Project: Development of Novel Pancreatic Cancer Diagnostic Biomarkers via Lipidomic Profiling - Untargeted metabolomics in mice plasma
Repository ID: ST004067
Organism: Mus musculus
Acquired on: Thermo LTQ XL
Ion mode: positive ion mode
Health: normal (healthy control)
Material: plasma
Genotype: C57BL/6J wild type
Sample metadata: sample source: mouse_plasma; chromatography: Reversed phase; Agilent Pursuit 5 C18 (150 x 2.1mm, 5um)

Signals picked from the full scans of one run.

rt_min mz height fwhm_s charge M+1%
0.23 152.946 2.9e5 14 - -
0.34 152.946 3.2e5 9 - -
0.58 152.946 3.3e5 8 - -
0.70 152.946 2.8e5 8 - -
0.80 280.161 3.3e5 6 - -
0.83 152.946 2.6e5 3 - -
1.00 280.161 2.9e5 4 - -
1.02 195.035 4.5e5 3 - -
1.09 261.130 7.3e5 2 - -
1.09 80.947 7.1e5 3 - -
1.13 104.106 1.1e6 14 - -
1.14 216.922 1.4e6 13 - -
1.17 226.950 2.7e6 10 - -
1.17 90.976 1.6e6 11 - -
1.17 158.963 2.6e6 11 - -
1.19 83.046 2.2e6 12 - -
1.20 203.052 1.7e7 12 1 7
1.20 301.140 3.8e6 15 - -
1.20 219.026 2.1e6 12 - -
1.20 225.033 1.1e6 7 - -
1.21 217.103 6.8e6 13 - -
1.21 140.067 5.3e6 11 - -
1.21 118.086 2.5e6 17 - -
1.21 261.130 1.2e6 6 - -
1.21 115.036 2.7e6 9 - -
1.22 281.171 1.8e6 18 - -
1.25 270.977 1.5e6 3 - -
1.26 135.002 3.7e6 9 - -
1.26 157.083 1.4e6 17 - -
1.28 231.119 8.5e5 4 - -
1.30 132.101 5.9e6 16 - -
1.30 166.085 2.1e6 11 - -
1.31 245.135 1.2e6 5 - -
1.31 333.187 1.1e6 3 - -
1.32 289.161 1.2e6 4 - -
1.33 273.066 1.2e6 3 - -
1.33 347.202 9.4e5 3 - -
1.33 391.228 7.3e5 2 - -
1.34 303.176 9.6e5 2 - -
1.36 80.947 6.1e5 3 - -
1.37 251.084 8.6e5 4 - -
1.43 455.299 1.2e6 8 - -
1.45 135.101 8.0e5 9 - -
1.46 229.140 1.8e6 6 - -
1.46 253.099 1.4e6 6 - -
1.49 207.158 2.4e6 7 - -
1.51 359.202 1.6e6 11 - -
1.51 391.228 1.3e6 7 - -
1.54 421.315 1.1e6 33 - -
1.57 267.115 3.6e6 8 - -
1.57 301.099 1.8e6 8 - -
1.57 289.097 1.4e6 6 - -
1.60 168.047 8.6e6 9 - -
1.63 373.218 1.7e6 6 - -
1.64 405.244 2.4e6 6 - -
1.70 751.509 1.8e6 10 1 53
1.72 376.258 7.6e7 14 1 23
1.72 436.315 8.0e5 2 - -
1.76 61.064 6.9e6 171 - -
1.76 79.075 2.4e6 114 - -
1.76 393.284 2.2e7 17 1 24
1.76 398.239 9.4e6 21 1 22
1.82 419.259 2.8e6 9 - -
1.83 373.218 1.5e6 8 - -
1.83 387.233 1.4e6 8 - -
1.91 403.264 6.3e5 3 - -
1.91 357.223 6.2e5 4 - -
2.05 433.275 1.9e6 9 - -
2.05 401.249 6.0e5 5 - -
2.07 135.101 1.0e6 87 - -
2.08 145.016 1.2e6 70 - -
2.08 415.209 7.6e5 5 - -
2.08 432.236 7.6e5 7 - -
2.16 392.253 2.0e6 10 - -
2.16 414.234 9.8e5 10 - -
2.24 121.122 1.9e7 118 1 7
2.24 103.111 1.0e7 160 - -
2.24 157.083 6.8e5 43 - -
2.24 199.168 5.9e5 16 - -
2.24 260.236 2.1e6 6 - -
2.24 205.074 1.1e6 61 - -
2.24 239.160 8.1e5 8 - -
2.31 447.290 1.8e6 8 - -
2.31 401.249 9.7e5 8 - -
2.31 433.275 5.7e5 4 - -
2.51 426.319 1.4e6 6 - -
2.51 431.275 1.2e6 8 - -
2.51 391.282 5.2e5 4 - -
2.52 373.272 1.9e6 9 - -
2.52 355.261 9.0e5 8 - -
2.59 318.299 5.8e5 4 - -
2.62 277.179 6.2e5 2 - -
2.63 461.306 9.5e5 7 - -
2.65 274.273 1.5e6 13 - -
2.65 235.168 6.0e5 3 - -
2.82 263.160 8.5e5 7 - -
2.83 288.288 1.0e7 14 1 17
2.83 260.192 1.2e6 3 - -
2.89 259.189 1.2e7 10 - -
2.89 281.171 7.3e6 10 1 14
2.89 260.236 1.9e6 6 - -
2.89 185.116 8.5e5 7 - -
2.90 260.199 1.6e6 7 - -
2.95 149.023 4.3e6 12 - -
2.97 279.158 9.3e6 14 1 16
2.97 301.140 8.7e6 13 1 16
2.97 205.085 2.4e6 12 - -
2.98 244.262 8.8e5 2 - -
3.06 415.291 4.6e6 8 1 25
3.07 393.309 4.1e7 7 1 24
3.10 290.283 5.8e6 10 1 22
3.14 352.305 3.8e6 6 - -
3.18 349.233 1.7e6 6 - -
3.18 344.278 1.5e6 6 - -
3.19 357.277 1.1e6 3 - -
3.26 325.176 2.5e6 6 - -
3.27 309.202 4.0e7 8 1 18
3.27 199.168 3.0e7 7 1 13
3.27 287.221 2.0e7 8 1 17
3.27 304.247 1.7e7 8 1 18
3.28 111.116 1.4e7 7 - -
3.28 69.069 1.9e6 6 - -
3.35 227.211 1.1e6 2 - -
3.38 329.258 9.4e5 3 - -
3.40 205.085 8.7e5 15 - -
3.43 157.083 6.0e5 5 - -
3.48 302.143 7.2e5 12 - -
3.49 468.306 1.2e6 5 - -
3.49 135.101 7.6e5 29 - -
3.51 122.125 1.0e6 33 - -
3.52 590.486 1.1e6 3 - -
3.53 540.304 5.4e5 2 - -
3.55 518.322 2.3e6 5 1 25
3.57 351.321 6.9e5 4 - -
3.61 494.322 4.0e6 4 1 23
3.61 516.304 8.8e5 3 - -
3.61 569.341 8.1e5 3 - -
3.66 79.075 1.8e6 49 - -
3.68 522.343 6.7e5 2 - -
3.69 228.231 1.7e6 5 - -
3.72 568.337 3.8e6 5 1 30
3.72 316.320 3.1e6 14 1 19
3.75 544.337 9.2e6 5 1 29
3.75 566.319 8.0e5 3 - -
3.79 520.337 2.6e7 6 1 30
3.79 200.200 1.6e6 5 - -
3.82 542.319 2.0e6 10 - -
3.84 214.252 1.7e6 8 - -
3.85 546.353 8.4e5 2 - -
3.88 518.319 1.0e6 3 - -
3.91 309.250 1.3e6 2 - -
3.92 255.242 1.5e7 4 1 17
3.92 301.140 1.5e6 8 - -
3.94 546.353 1.8e6 3 - -
3.96 522.352 4.9e6 3 1 27
3.97 122.125 7.8e5 5 - -
4.01 496.337 4.3e7 6 1 26
4.02 518.320 4.2e6 7 - -
4.04 337.272 1.2e7 4 1 23
4.04 355.283 1.1e7 5 1 21
4.04 377.265 9.9e6 3 1 25
4.04 301.140 1.4e6 2 - -
4.08 522.353 1.7e7 6 1 29
4.11 544.336 2.4e6 10 - -
4.11 378.268 2.0e6 2 - -
4.11 318.314 1.9e6 6 - -
4.13 372.309 4.9e6 5 - -
4.13 316.320 3.0e6 13 - -
4.15 269.258 5.7e6 4 - -
4.16 230.247 8.0e6 21 - -
4.19 256.262 1.9e7 4 1 18
4.23 325.309 5.9e6 13 - -
4.23 313.272 4.9e6 3 - -
4.23 283.262 2.2e6 5 - -
4.23 149.023 1.5e6 2 - -
4.24 301.140 2.1e6 16 - -
4.27 282.278 1.9e7 6 - -
4.27 304.260 3.7e6 4 - -
4.28 365.301 3.9e6 13 - -
4.29 228.231 2.7e7 5 1 15
4.30 357.298 5.7e6 4 - -
4.31 379.280 1.6e7 4 1 24
4.31 353.265 4.5e6 4 - -
4.31 339.288 9.1e6 4 1 24
4.38 283.273 8.1e7 5 1 19
4.38 240.267 4.7e6 4 - -
4.38 353.255 2.2e6 3 - -
4.38 337.281 3.1e7 3 1 20
4.38 651.573 2.2e6 2 - -
4.39 565.539 2.3e6 2 - -
4.40 518.319 3.0e6 3 - -
4.41 408.306 6.5e6 3 - -
4.42 546.351 1.1e7 3 1 28
4.42 524.369 2.1e7 5 1 27
4.43 356.293 2.0e6 4 - -
4.49 298.309 5.6e6 4 - -
4.53 228.195 1.1e7 4 - -
4.53 408.307 2.6e6 3 - -
4.55 270.278 2.2e7 4 1 19
4.55 242.247 8.3e6 5 - -
4.55 244.190 2.8e6 3 - -
4.56 259.189 2.1e6 12 - -
4.56 301.140 1.9e6 10 - -
4.61 297.289 1.0e7 5 - -
4.62 371.100 7.2e6 6 - -
4.63 351.297 5.5e6 3 - -
4.63 424.340 4.2e6 9 - -
4.64 546.351 3.5e6 3 - -
4.65 284.293 1.6e7 5 1 20
4.65 306.275 8.7e6 3 - -
4.65 413.265 2.1e7 6 1 25
4.67 391.283 3.3e7 10 1 26
4.68 279.158 4.0e6 19 - -
4.69 149.023 5.2e6 16 - -
4.70 473.315 7.1e6 4 - -
4.70 332.291 5.5e6 3 - -
4.70 393.296 4.8e6 11 - -
4.71 310.309 1.5e7 4 1 21
4.71 371.314 1.3e7 7 1 25
4.71 496.338 4.5e6 12 - -
4.72 358.309 4.7e6 4 - -
4.75 312.325 5.3e6 4 - -
4.76 298.309 2.8e6 3 - -
4.76 381.296 1.8e6 2 - -
4.78 256.262 8.6e7 4 1 19
4.83 336.325 1.5e6 5 - -
4.84 621.602 2.1e6 4 - -
4.84 381.286 2.3e6 5 - -
4.85 365.312 1.1e7 6 1 24
4.86 311.304 7.9e7 6 1 21
4.86 268.299 4.8e6 5 - -
4.89 413.264 9.8e5 3 - -
4.91 281.171 8.0e5 3 - -
4.91 301.140 1.6e6 8 - -
4.93 419.306 2.6e6 3 - -
4.93 496.338 9.0e5 4 - -
4.95 326.340 8.9e6 5 1 21
4.99 462.144 1.5e6 4 - -
4.99 280.262 1.3e6 3 - -
4.99 282.278 1.2e6 11 - -
4.99 445.118 1.9e6 5 - -
5.02 179.063 1.6e6 13 - -
5.02 79.075 8.6e5 5 - -
5.03 270.278 8.4e6 6 1 17
5.03 298.309 2.1e7 5 1 21
5.04 407.384 6.7e6 12 1 24
5.04 320.291 1.1e6 3 - -
5.06 352.356 7.8e5 2 - -
5.06 340.356 7.8e5 2 - -
5.07 312.325 2.0e6 6 - -
5.10 505.343 1.0e6 2 - -
5.11 496.337 1.2e6 5 - -
5.16 338.340 6.6e7 7 1 24
5.16 360.322 1.6e7 8 1 24
5.16 457.340 8.4e6 6 1 26
5.16 376.296 3.1e6 7 - -
5.16 98.984 2.6e6 6 - -
5.16 211.108 1.8e6 5 - -
5.17 435.358 4.5e7 7 1 26
5.17 323.233 4.4e6 6 - -
5.18 675.674 2.1e6 4 - -
5.24 340.355 8.7e6 5 1 21
5.24 366.321 2.7e6 5 - -
5.29 284.293 9.0e7 6 1 20
5.30 391.282 2.3e6 9 - -
5.30 259.189 1.9e6 13 - -
5.30 149.023 1.7e6 14 - -
5.30 421.323 3.4e6 3 - -
5.33 279.158 2.2e6 17 - -
5.34 339.336 1.0e6 2 - -
5.35 400.340 2.5e6 17 - -
5.35 298.309 2.5e6 8 - -
5.36 536.163 1.0e6 2 - -
5.36 419.344 9.8e5 2 - -
5.39 301.140 1.7e6 15 - -
5.39 281.171 9.0e5 2 - -
5.44 256.262 8.9e5 3 - -
5.47 242.283 5.1e6 14 1 16
5.47 259.189 1.2e6 5 - -
5.53 425.361 5.2e7 17 1 28
5.53 447.342 1.5e7 20 1 27
5.53 127.147 1.0e6 6 - -
5.54 308.294 2.5e6 4 - -
5.57 463.317 3.1e6 11 - -
5.57 682.631 2.3e6 16 - -
5.59 281.210 4.4e6 15 - -
5.59 313.236 1.6e6 16 - -
5.59 155.069 1.3e6 12 - -
5.60 312.325 9.9e5 2 - -
5.67 340.356 1.5e6 4 - -
5.70 366.371 1.5e6 4 - -
5.70 326.340 9.3e5 3 - -
5.80 322.309 8.1e5 2 - -
5.82 259.204 1.3e6 8 - -
5.82 426.355 9.7e5 9 - -
5.83 258.278 3.7e7 42 - -
5.83 442.352 6.0e6 5 1 27
5.86 312.325 1.9e6 6 - -
5.87 259.281 6.7e6 42 - -
5.88 301.140 2.5e6 33 - -
5.98 149.023 1.2e6 33 - -
5.98 391.282 1.0e6 28 - -
5.99 259.189 1.5e6 24 - -
6.00 281.171 1.4e6 26 - -
6.00 79.075 8.1e5 46 - -
6.00 157.083 6.6e5 22 - -
6.00 195.035 4.5e5 19 - -
6.08 209.051 5.9e5 23 - -
6.12 368.350 7.5e5 13 - -
6.15 122.125 3.8e5 3 - -
6.19 806.565 3.8e5 3 - -
6.21 424.449 1.1e6 4 - -
6.29 782.566 1.4e6 6 1 45
6.32 663.450 7.0e6 7 1 43
6.32 756.550 1.3e6 5 1 40
6.32 685.432 1.2e6 7 - -
6.32 104.106 1.2e6 7 - -
6.35 379.353 9.6e6 7 1 22
6.35 703.571 2.8e6 4 1 38
6.35 115.421 8.2e5 4 - -
6.40 256.262 2.6e5 11 - -
6.42 122.125 3.0e5 14 - -
6.43 806.565 1.8e6 7 1 54
6.44 301.140 2.7e5 4 - -
6.45 279.158 3.3e5 10 - -
6.45 135.101 2.9e5 12 - -
6.45 195.035 2.4e5 7 - -
6.51 782.567 1.9e6 7 1 47
6.58 808.582 2.9e5 4 - -
6.62 146.050 2.1e5 4 - -
6.63 760.572 2.7e5 9 - -
6.69 256.262 1.5e5 6 - -
6.72 780.548 1.8e5 10 - -
6.74 146.062 1.9e5 4 - -
6.80 195.035 2.3e5 11 - -
6.81 209.050 3.3e5 12 - -
6.86 281.171 3.5e5 9 - -
6.89 259.203 6.0e5 3 - -
6.90 452.480 1.9e6 9 1 27
6.91 146.067 5.8e5 3 - -
6.93 784.581 1.6e6 9 1 44
6.95 369.349 1.2e7 6 1 28
6.95 758.566 2.6e6 8 1 48
6.95 115.406 5.6e5 3 - -
6.96 782.566 8.4e5 8 1 50
6.99 279.158 7.9e5 17 - -
6.99 391.282 6.6e5 13 - -
7.00 259.203 7.6e5 4 - -
7.04 272.293 1.2e6 26 - -
7.04 301.139 9.6e5 15 - -
7.04 104.106 7.1e5 12 - -
7.04 281.171 4.9e5 7 - -
7.04 115.407 3.8e5 5 - -
7.05 149.022 6.2e5 17 - -
7.06 259.189 8.4e5 7 - -
7.08 259.268 5.4e5 3 - -
7.11 834.596 4.0e5 4 - -
7.12 734.566 4.8e5 4 - -
7.16 782.563 2.1e5 4 - -
7.19 760.582 2.1e6 8 1 42
7.19 146.074 2.0e5 3 - -
7.22 115.415 2.0e5 5 - -
7.25 185.092 2.8e5 16 - -
7.25 195.035 2.4e5 15 - -
7.26 143.045 2.1e5 4 - -
7.31 810.596 1.2e6 8 1 52
7.31 383.365 3.3e5 3 - -
7.32 466.495 2.8e5 4 - -
7.38 143.045 2.1e5 7 - -
7.41 787.600 8.7e5 17 - -
7.44 786.597 1.9e6 17 - -
7.48 115.403 2.9e5 7 - -
7.48 788.603 2.4e5 7 - -
7.48 146.056 2.3e5 2 - -
7.48 808.579 2.2e5 10 - -
7.52 421.399 3.7e5 9 - -
7.63 259.262 5.0e5 3 - -
7.73 480.511 6.1e6 11 1 34
7.75 259.262 5.3e5 6 - -
7.82 259.281 5.8e5 12 - -
7.85 157.083 4.0e5 20 - -
7.86 135.101 3.8e5 25 - -
7.95 270.314 7.5e6 15 1 20
7.95 104.106 5.8e5 26 - -
7.95 143.045 4.4e5 3 - -
8.06 494.527 8.6e5 21 - -
8.11 259.252 4.2e5 4 - -
8.13 143.045 4.2e5 16 - -
8.15 788.612 5.0e5 9 - -
8.35 259.264 6.9e5 14 - -
8.37 564.460 3.9e5 5 - -
8.40 259.266 7.6e5 5 - -
8.41 286.309 3.2e7 73 1 19
8.42 79.075 5.7e5 6 - -
8.45 104.106 7.4e5 32 - -
8.52 79.075 4.3e5 4 - -
8.52 288.316 5.7e5 39 - -
8.64 79.075 5.3e5 6 - -
8.67 647.456 1.4e6 10 1 44
8.72 259.281 7.5e5 4 - -
